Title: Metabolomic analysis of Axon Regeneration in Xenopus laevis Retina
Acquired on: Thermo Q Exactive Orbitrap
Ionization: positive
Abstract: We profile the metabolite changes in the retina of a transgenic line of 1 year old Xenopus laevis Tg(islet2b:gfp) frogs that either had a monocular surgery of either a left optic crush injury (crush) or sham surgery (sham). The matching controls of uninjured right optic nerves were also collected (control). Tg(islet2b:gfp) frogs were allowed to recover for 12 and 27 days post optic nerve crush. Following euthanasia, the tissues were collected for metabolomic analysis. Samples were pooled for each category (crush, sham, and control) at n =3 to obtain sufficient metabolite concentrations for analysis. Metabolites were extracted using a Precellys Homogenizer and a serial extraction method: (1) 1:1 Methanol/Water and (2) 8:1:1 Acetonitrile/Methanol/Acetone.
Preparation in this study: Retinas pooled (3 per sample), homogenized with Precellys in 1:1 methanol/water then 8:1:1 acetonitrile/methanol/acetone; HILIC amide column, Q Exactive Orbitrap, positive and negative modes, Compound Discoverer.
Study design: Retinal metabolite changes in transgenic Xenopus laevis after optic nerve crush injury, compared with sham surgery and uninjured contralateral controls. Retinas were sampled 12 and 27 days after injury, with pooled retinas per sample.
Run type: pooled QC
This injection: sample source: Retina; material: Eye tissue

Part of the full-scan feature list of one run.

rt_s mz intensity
267 211.056 8.8e4
268 278.067 5.4e5
268 521.334 5.3e5
268 485.358 4.6e5
268 184.045 4.1e5
268 157.097 3.1e5
268 183.061 2.7e5
268 166.051 2.2e5
268 139.086 2.1e5
268 130.123 1.9e5
268 441.331 1.4e5
268 202.056 1.4e5
268 140.095 1.3e5
268 109.076 1.3e5
268 124.024 1.1e5
268 166.054 1.0e5
268 160.097 9.7e4
268 154.977 9.5e4
268 242.052 8.9e4
268 130.106 8.6e4
268 164.091 8.2e4
269 196.004 1.3e6
269 226.072 3.2e5
269 181.028 3.0e5
269 167.048 2.5e5
269 256.024 1.6e5
269 207.078 1.4e5
269 243.183 1.4e5
269 384.771 9.7e4
270 205.097 9.1e5
270 237.030 3.6e5
270 222.055 2.9e5
271 241.049 8.0e5
271 212.986 1.9e5
272 244.092 3.1e5
272 169.133 1.7e5
272 134.081 1.1e5
272 178.107 9.1e4
272 125.071 8.4e4
273 353.185 1.7e5
